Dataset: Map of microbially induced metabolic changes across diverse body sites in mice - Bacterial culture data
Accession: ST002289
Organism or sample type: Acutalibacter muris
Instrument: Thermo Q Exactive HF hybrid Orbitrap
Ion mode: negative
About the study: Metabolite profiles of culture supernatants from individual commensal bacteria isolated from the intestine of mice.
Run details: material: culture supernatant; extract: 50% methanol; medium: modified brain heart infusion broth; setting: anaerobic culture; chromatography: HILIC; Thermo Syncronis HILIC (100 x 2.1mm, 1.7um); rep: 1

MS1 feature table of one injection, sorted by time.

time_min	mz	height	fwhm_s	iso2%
8.43	171.006	2.9e4	4	-
8.43	630.305	2.4e4	4	-
8.43	511.323	1.4e4	3	-
8.45	366.213	9.7e4	3	-
8.45	550.213	9.7e4	4	-
8.45	210.087	9.4e4	2	-
8.45	357.249	7.9e4	5	-
8.45	102.948	7.4e4	5	-
8.45	746.352	7.2e4	4	-
8.45	403.181	6.3e4	3	-
8.45	332.145	6.0e4	3	-
8.45	146.921	4.0e4	16	-
8.45	276.119	2.9e4	6	-
8.45	676.303	2.8e4	3	-
8.45	296.085	1.3e4	3	-
8.45	358.171	1.2e4	4	-
8.46	464.122	7.6e4	2	-
8.46	203.066	6.2e4	5	-
8.46	432.184	3.8e4	2	-
8.46	503.159	3.6e4	4	-
8.46	435.234	2.9e4	5	-
8.46	365.194	2.7e4	3	-
8.46	385.255	2.3e4	3	-
8.46	100.952	2.0e4	13	-
8.46	507.228	1.2e4	4	-
8.46	419.176	1.1e4	4	-
8.47	549.165	1.1e5	4	-
8.47	246.108	9.3e4	3	-
8.47	260.087	4.2e4	3	-
8.47	722.297	3.0e4	3	-
8.47	433.192	2.9e4	2	-
8.47	373.171	2.6e4	3	-
8.47	488.197	1.9e4	4	-
8.47	414.270	1.5e4	3	-
8.47	454.301	1.5e4	4	-
8.47	304.113	1.4e4	7	-
8.47	115.944	1.2e4	13	-
8.47	306.129	1.1e4	4	-
8.49	487.214	5.5e4	3	-
8.49	547.224	5.0e4	3	-
8.49	367.070	4.1e4	3	-
8.49	346.124	3.6e4	3	-
8.49	320.171	3.3e4	3	-
8.49	460.203	3.1e4	3	-
8.49	526.249	2.8e4	4	-
8.49	385.171	2.2e4	5	-
8.49	100.914	1.6e4	13	-
8.49	189.051	1.3e4	2	-
8.49	465.244	1.1e4	2	-
8.50	253.129	1.0e5	3	-
8.50	338.182	7.7e4	4	-
8.50	704.327	4.9e4	2	-
8.50	414.198	3.8e4	3	-
8.50	357.176	2.6e4	3	-
8.50	119.924	1.9e4	16	-
8.50	357.224	1.8e4	4	-
8.51	395.203	8.7e4	3	-
8.51	219.061	7.7e4	3	-
8.51	373.207	6.7e4	3	-
8.51	324.166	3.9e4	7	52
8.51	368.192	3.6e4	4	-
8.51	311.036	3.0e4	5	-
8.51	352.197	2.6e4	5	-
8.51	185.056	2.4e4	2	-
8.51	262.103	1.8e4	4	-
8.51	587.266	1.7e4	5	-
8.51	146.927	1.4e4	16	-
8.51	273.119	1.3e4	3	-
8.52	358.106	1.0e5	3	-
8.52	88.040	8.9e4	6	-
8.52	259.103	7.2e4	3	-
8.52	329.218	5.6e4	4	-
8.52	343.233	3.2e4	3	-
8.52	433.156	2.5e4	3	-
8.52	341.145	2.1e4	3	-
8.52	294.157	1.6e4	3	-
8.52	329.145	1.2e4	4	-
8.52	486.291	1.1e4	6	-
8.54	229.011	1.1e5	4	-
8.54	136.891	6.7e4	7	-
8.54	218.077	5.3e4	3	-
8.54	396.187	3.2e4	3	-
8.54	429.197	2.7e4	3	-
8.54	285.101	2.6e4	3	-
8.54	135.894	1.9e4	8	-
8.54	200.017	1.5e4	3	-
8.54	115.003	1.3e4	7	-
8.55	257.124	7.0e4	5	-
8.55	559.234	5.5e4	3	-
8.55	258.108	3.5e4	3	-
8.55	171.910	3.5e4	4	-
8.55	290.098	2.5e4	4	-
8.55	165.018	2.3e4	4	-
8.55	343.208	2.1e4	6	-
8.55	238.993	2.1e4	4	-
8.55	594.250	2.1e4	11	-
8.55	404.129	1.9e4	3	-
8.55	346.054	1.6e4	5	-
8.55	387.234	1.5e4	4	-
8.55	453.208	1.4e4	3	-
